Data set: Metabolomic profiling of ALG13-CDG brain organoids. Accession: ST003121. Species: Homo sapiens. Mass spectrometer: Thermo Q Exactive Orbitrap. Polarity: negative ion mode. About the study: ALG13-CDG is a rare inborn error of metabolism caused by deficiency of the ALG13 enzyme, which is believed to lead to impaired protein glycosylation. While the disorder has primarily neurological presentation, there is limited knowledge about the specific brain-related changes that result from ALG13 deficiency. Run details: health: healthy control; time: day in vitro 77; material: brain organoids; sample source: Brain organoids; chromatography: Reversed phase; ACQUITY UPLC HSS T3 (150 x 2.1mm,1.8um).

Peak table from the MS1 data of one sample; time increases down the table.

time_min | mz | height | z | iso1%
25.87 | 381.239 | 4.3e5 | - | -
25.88 | 252.197 | 1.9e6 | 1 | 17
25.88 | 292.155 | 1.8e6 | - | -
25.89 | 417.276 | 4.1e5 | - | -
25.90 | 335.210 | 5.5e5 | - | -
25.90 | 155.108 | 4.2e5 | - | -
25.90 | 248.165 | 4.1e5 | - | -
25.91 | 354.191 | 1.2e6 | 1 | 21
25.92 | 102.056 | 2.9e6 | - | -
25.92 | 359.254 | 2.7e6 | 1 | 20
25.92 | 357.239 | 1.6e6 | - | -
25.92 | 308.186 | 1.3e6 | 1 | 22
25.93 | 251.213 | 2.6e6 | 1 | 17
25.93 | 325.201 | 1.3e6 | 1 | 19
25.93 | 252.160 | 1.2e6 | - | -
25.93 | 171.122 | 9.3e5 | - | -
25.93 | 267.208 | 8.0e5 | - | -
25.93 | 250.217 | 4.8e5 | - | -
25.94 | 298.275 | 1.2e6 | 1 | 23
25.94 | 526.387 | 6.1e5 | - | -
25.95 | 264.197 | 3.7e6 | 1 | 17
25.95 | 73.030 | 3.1e6 | - | -
25.95 | 239.060 | 2.3e6 | - | -
25.95 | 223.028 | 6.9e5 | - | -
25.96 | 310.202 | 1.2e7 | 1 | 17
25.96 | 329.244 | 3.6e6 | 1 | 19
25.96 | 234.135 | 4.1e5 | - | -
25.96 | 327.265 | 7.7e5 | - | -
25.97 | 439.354 | 6.9e5 | - | -
25.98 | 228.160 | 7.1e6 | 1 | 13
25.98 | 192.139 | 4.5e6 | 1 | 13
25.99 | 316.212 | 1.4e6 | 1 | 18
25.99 | 181.124 | 1.0e6 | - | -
25.99 | 240.197 | 6.6e5 | - | -
26.00 | 350.196 | 4.3e5 | - | -
26.01 | 415.317 | 7.1e5 | - | -
26.02 | 293.223 | 5.7e5 | - | -
26.03 | 281.223 | 4.4e6 | 1 | 18
26.03 | 335.233 | 1.1e6 | 1 | 23
26.04 | 401.338 | 1.2e6 | - | -
26.05 | 334.249 | 7.3e6 | 1 | 20
26.05 | 208.134 | 6.5e6 | 1 | 13
26.05 | 292.191 | 3.2e6 | 1 | 18
26.06 | 384.239 | 7.3e5 | - | -
26.07 | 561.403 | 7.6e5 | - | -
26.07 | 366.301 | 5.4e5 | - | -
26.08 | 299.186 | 1.3e6 | - | -
26.08 | 322.202 | 9.4e5 | - | -
26.09 | 186.150 | 6.5e5 | - | -
26.11 | 243.160 | 7.8e5 | - | -
26.11 | 451.318 | 4.3e5 | - | -
26.13 | 354.228 | 6.8e6 | 1 | 20
26.14 | 187.134 | 8.3e5 | - | -
26.15 | 250.181 | 1.2e6 | - | -
26.15 | 372.202 | 7.9e5 | - | -
26.17 | 283.103 | 2.8e6 | - | -
26.17 | 223.083 | 6.8e5 | - | -
26.17 | 221.166 | 4.8e5 | - | -
26.17 | 237.137 | 4.8e5 | - | -
26.17 | 279.171 | 4.3e5 | - | -
26.18 | 241.156 | 1.1e6 | - | -
26.18 | 329.216 | 8.7e5 | - | -
26.18 | 393.348 | 7.3e5 | - | -
26.18 | 352.248 | 6.0e5 | - | -
26.19 | 368.316 | 9.1e5 | - | -
26.19 | 224.075 | 6.9e5 | - | -
26.20 | 73.030 | 3.2e6 | - | -
26.22 | 365.244 | 2.6e6 | 1 | 21
26.22 | 303.228 | 6.4e5 | - | -
26.23 | 345.275 | 2.0e6 | - | -
26.23 | 296.132 | 1.3e6 | 1 | 16
26.23 | 395.255 | 7.5e5 | - | -
26.23 | 240.124 | 4.2e5 | - | -
26.24 | 493.365 | 6.8e5 | - | -
26.24 | 285.254 | 5.0e5 | - | -
26.25 | 355.223 | 9.1e5 | - | -
26.26 | 326.233 | 1.5e7 | 1 | 19
26.26 | 266.212 | 6.4e6 | 1 | 16
26.26 | 140.108 | 2.5e6 | 1 | 10
26.26 | 256.192 | 2.2e6 | 1 | 17
26.26 | 384.258 | 1.1e6 | - | -
26.26 | 509.397 | 5.9e5 | - | -
26.27 | 324.178 | 1.1e6 | - | -
26.27 | 318.228 | 9.2e5 | - | -
26.27 | 243.179 | 8.8e5 | - | -
26.27 | 525.391 | 4.7e5 | - | -
26.28 | 282.207 | 1.4e7 | 1 | 17
26.28 | 142.124 | 5.1e6 | 1 | 8
26.28 | 279.207 | 1.6e6 | 1 | 21
26.28 | 302.189 | 5.8e5 | - | -
26.28 | 582.486 | 5.3e5 | - | -
26.29 | 383.255 | 5.2e6 | - | -
26.29 | 416.022 | 2.5e6 | 1 | 11
26.29 | 309.218 | 1.4e6 | - | -
26.29 | 223.145 | 9.4e5 | - | -
26.29 | 100.077 | 8.6e5 | - | -
26.30 | 315.192 | 1.0e6 | - | -
26.30 | 369.275 | 6.9e5 | - | -
26.31 | 323.233 | 3.3e6 | 1 | 18
26.31 | 236.105 | 3.0e6 | 1 | 14
26.31 | 221.155 | 2.1e6 | 1 | 16
26.31 | 250.145 | 1.6e6 | 1 | 16
26.31 | 194.155 | 1.1e6 | - | -
26.31 | 520.329 | 5.4e5 | - | -
26.32 | 220.147 | 1.1e6 | - | -
26.32 | 375.178 | 7.0e5 | - | -
26.32 | 167.108 | 5.2e5 | - | -
26.33 | 286.202 | 1.7e6 | - | -
26.34 | 372.239 | 1.8e6 | - | -
26.34 | 239.165 | 8.8e5 | - | -
26.35 | 254.176 | 4.4e6 | 1 | 14
26.37 | 264.160 | 7.6e5 | - | -
26.39 | 363.228 | 1.1e6 | 1 | 18
26.39 | 315.228 | 1.0e6 | 1 | 21
26.39 | 309.170 | 9.2e5 | - | -
26.41 | 312.290 | 8.4e6 | 1 | 21
26.42 | 283.239 | 4.4e6 | 1 | 16
26.42 | 369.239 | 3.4e6 | 1 | 20
26.42 | 319.215 | 1.3e6 | 1 | 16
26.43 | 309.254 | 4.4e5 | - | -
26.45 | 321.212 | 4.3e5 | - | -
26.46 | 239.129 | 3.5e6 | 1 | 15
26.46 | 174.114 | 6.2e5 | - | -
26.47 | 73.030 | 2.8e6 | - | -
26.47 | 395.328 | 1.5e6 | 1 | 21
26.47 | 262.181 | 1.4e6 | - | -
26.47 | 240.197 | 8.2e5 | - | -
26.47 | 195.139 | 8.1e5 | - | -
26.47 | 427.281 | 7.3e5 | - | -
26.47 | 169.012 | 5.6e5 | - | -
26.49 | 401.329 | 5.6e5 | - | -
26.49 | 407.255 | 5.4e5 | - | -
26.49 | 336.217 | 5.2e5 | - | -
26.49 | 382.223 | 4.5e5 | - | -
26.50 | 377.244 | 4.5e5 | - | -
26.51 | 385.307 | 1.2e6 | 1 | 28
26.51 | 198.114 | 9.6e5 | - | -
26.52 | 375.278 | 1.3e6 | 1 | 21
26.52 | 238.218 | 8.4e5 | - | -
26.52 | 412.270 | 7.3e5 | - | -
26.53 | 339.301 | 7.6e6 | 1 | 22
26.53 | 278.176 | 2.9e6 | 1 | 18
26.53 | 566.455 | 7.5e5 | - | -
26.53 | 254.212 | 5.1e5 | - | -
26.54 | 227.176 | 3.4e6 | 1 | 16
26.55 | 183.187 | 3.0e6 | 1 | 12
26.55 | 401.338 | 1.3e6 | - | -
26.55 | 496.339 | 1.1e6 | 1 | 32
26.55 | 181.171 | 8.7e5 | - | -
26.56 | 510.392 | 4.4e5 | - | -
26.57 | 269.187 | 9.1e6 | 1 | 14
26.57 | 116.929 | 8.8e6 | - | -
26.57 | 340.212 | 6.5e6 | 1 | 19
26.57 | 329.208 | 1.5e6 | 1 | 17
26.57 | 154.087 | 1.4e6 | - | -
26.57 | 234.150 | 1.2e6 | - | -
26.57 | 509.360 | 1.2e6 | 1 | 30
26.57 | 370.223 | 1.0e6 | 1 | 20
26.57 | 241.192 | 6.8e5 | - | -
26.57 | 316.168 | 6.0e5 | - | -
26.57 | 305.163 | 5.7e5 | - | -
26.58 | 199.145 | 8.9e6 | 1 | 11
26.58 | 344.243 | 6.3e6 | 1 | 20
26.58 | 216.160 | 2.5e6 | 1 | 12
26.60 | 318.183 | 1.3e6 | - | -
26.61 | 282.199 | 5.6e5 | - | -
26.61 | 623.439 | 4.8e5 | - | -
26.62 | 325.201 | 1.9e6 | 1 | 19
26.62 | 236.129 | 1.7e6 | 1 | 20
26.62 | 256.228 | 1.1e6 | - | -
26.62 | 356.243 | 8.6e5 | - | -
26.62 | 313.249 | 4.4e5 | - | -
26.63 | 316.249 | 2.2e6 | 1 | 20
26.63 | 320.222 | 1.1e6 | - | -
26.63 | 435.248 | 4.6e5 | - | -
26.63 | 494.397 | 4.5e5 | - | -
26.64 | 349.262 | 4.7e5 | - | -
26.65 | 276.160 | 9.4e6 | 1 | 19
26.65 | 575.419 | 2.9e6 | 1 | 37
26.65 | 702.517 | 2.0e6 | 1 | 46
26.65 | 436.282 | 7.1e5 | - | -
26.65 | 625.434 | 4.5e5 | - | -
26.65 | 697.538 | 3.3e6 | 1 | 42
26.65 | 294.171 | 2.1e6 | 1 | 16
26.65 | 384.242 | 1.3e6 | 1 | 22
26.65 | 480.217 | 9.9e5 | 1 | 26
26.65 | 629.465 | 8.8e5 | - | -
26.65 | 176.144 | 4.2e5 | - | -
26.67 | 192.139 | 2.2e6 | 1 | 13
26.67 | 259.137 | 1.9e6 | 1 | 13
26.68 | 393.275 | 6.3e5 | - | -
26.69 | 236.165 | 8.1e5 | - | -
26.69 | 319.202 | 6.2e5 | - | -
26.70 | 113.061 | 4.4e5 | - | -
26.71 | 373.270 | 1.3e6 | 1 | 23
26.73 | 266.212 | 8.8e6 | 1 | 15
26.74 | 326.233 | 1.1e7 | 1 | 19
26.74 | 300.217 | 2.2e6 | 1 | 17
26.74 | 140.108 | 1.9e6 | - | -
26.74 | 409.270 | 9.3e5 | - | -
